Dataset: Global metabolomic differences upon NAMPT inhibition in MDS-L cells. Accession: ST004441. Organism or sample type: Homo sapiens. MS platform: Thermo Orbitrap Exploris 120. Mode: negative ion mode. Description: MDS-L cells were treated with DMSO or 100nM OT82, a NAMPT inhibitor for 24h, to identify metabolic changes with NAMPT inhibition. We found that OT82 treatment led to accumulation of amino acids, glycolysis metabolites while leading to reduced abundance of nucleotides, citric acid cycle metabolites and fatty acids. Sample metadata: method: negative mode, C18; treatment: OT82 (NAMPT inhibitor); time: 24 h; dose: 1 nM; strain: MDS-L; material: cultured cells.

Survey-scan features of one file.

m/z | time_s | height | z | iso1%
671.268 | 156 | 5.8e5 | 1 | 34
698.287 | 156 | 5.0e5 | 1 | 30
327.233 | 156 | 7.5e5 | 1 | 23
173.046 | 158 | 8.8e5 | - | -
65.015 | 159 | 1.3e6 | 1 | 5
80.917 | 160 | 6.6e5 | - | -
118.933 | 161 | 4.7e5 | - | -
303.233 | 162 | 7.7e5 | 1 | 23
227.202 | 162 | 4.8e6 | 1 | 14
557.497 | 162 | 1.6e6 | 1 | 33
80.917 | 162 | 7.2e5 | - | -
329.249 | 163 | 4.2e5 | 1 | 28
253.217 | 164 | 1.2e6 | 1 | 18
159.939 | 165 | 5.9e5 | - | -
118.933 | 165 | 5.3e5 | - | -
123.902 | 165 | 6.4e5 | - | -
279.233 | 168 | 1.3e6 | 1 | 20
509.362 | 168 | 1.8e6 | - | -
239.060 | 168 | 1.4e6 | 1 | 6
223.028 | 168 | 5.3e5 | - | -
313.079 | 168 | 4.5e5 | - | -
78.919 | 169 | 6.2e5 | - | -
241.217 | 169 | 1.3e6 | 1 | 18
161.914 | 172 | 5.0e5 | - | -
241.217 | 172 | 1.4e6 | - | -
78.919 | 172 | 6.7e5 | - | -
80.917 | 174 | 7.2e5 | - | -
267.233 | 178 | 4.6e5 | 1 | 17
161.914 | 179 | 5.6e5 | - | -
337.236 | 184 | 9.4e5 | 1 | 18
510.365 | 184 | 5.6e5 | - | -
173.046 | 184 | 6.7e5 | - | -
255.233 | 184 | 3.4e7 | 1 | 18
585.528 | 184 | 4.6e6 | 1 | 38
351.221 | 184 | 1.2e6 | 1 | 18
511.358 | 184 | 7.4e5 | - | -
511.473 | 184 | 4.8e5 | 1 | 36
533.455 | 184 | 4.6e5 | 1 | 28
161.914 | 185 | 7.7e5 | - | -
536.381 | 185 | 5.9e5 | - | -
78.919 | 185 | 6.7e5 | - | -
118.933 | 186 | 6.9e5 | - | -
281.249 | 187 | 4.7e6 | 1 | 20
611.544 | 187 | 6.3e5 | 1 | 53
65.015 | 187 | 1.8e6 | 1 | 6
112.986 | 187 | 1.8e6 | - | -
161.914 | 187 | 7.0e5 | - | -
173.046 | 192 | 5.2e5 | - | -
78.919 | 193 | 6.9e5 | - | -
80.917 | 194 | 7.2e5 | - | -
269.249 | 195 | 4.8e5 | - | -
159.939 | 197 | 8.5e5 | - | -
269.249 | 200 | 6.6e5 | 1 | 20
80.917 | 203 | 6.9e5 | - | -
159.939 | 208 | 8.7e5 | - | -
173.046 | 209 | 5.0e5 | - | -
78.919 | 210 | 7.2e5 | - | -
161.914 | 210 | 7.9e5 | - | -
135.895 | 218 | 5.1e5 | - | -
134.895 | 218 | 5.9e6 | - | -
80.917 | 218 | 7.0e5 | - | -
99.926 | 218 | 5.6e5 | - | -
136.892 | 219 | 1.8e6 | - | -
283.264 | 219 | 1.9e7 | 1 | 19
379.252 | 219 | 7.0e5 | 1 | 27
613.560 | 219 | 1.1e6 | 1 | 40
135.895 | 220 | 6.7e5 | 1 | 6
156.945 | 220 | 6.4e5 | - | -
275.054 | 220 | 4.5e5 | - | -
158.939 | 220 | 1.2e7 | - | -
216.854 | 220 | 5.7e6 | - | -
217.854 | 220 | 1.2e6 | - | -
214.859 | 220 | 6.2e5 | - | -
87.009 | 222 | 4.2e5 | - | -
99.926 | 223 | 5.8e5 | - | -
159.939 | 223 | 1.5e6 | - | -
80.917 | 224 | 6.6e5 | - | -
116.928 | 224 | 1.4e8 | - | -
87.009 | 224 | 6.0e5 | - | -
117.929 | 224 | 1.6e7 | 1 | 7
114.934 | 224 | 7.2e6 | - | -
118.927 | 224 | 4.0e6 | - | -
256.846 | 224 | 9.5e5 | - | -
221.121 | 224 | 7.1e5 | - | -
305.197 | 225 | 7.2e5 | - | -
99.926 | 225 | 6.3e5 | - | -
173.046 | 225 | 5.7e5 | 1 | 8
341.174 | 225 | 5.0e5 | - | -
101.024 | 225 | 9.0e5 | - | -
329.288 | 225 | 4.6e5 | - | -
210.044 | 225 | 4.5e5 | - | -
128.035 | 225 | 2.6e6 | 1 | 6
88.004 | 225 | 1.3e6 | - | -
239.078 | 225 | 1.1e6 | 1 | 8
365.218 | 225 | 7.7e5 | - | -
231.087 | 225 | 6.6e5 | 1 | 10
159.066 | 225 | 5.3e5 | - | -
863.566 | 225 | 4.4e5 | 1 | 56
375.294 | 225 | 4.0e6 | 1 | 21
103.040 | 225 | 2.0e6 | 1 | 4
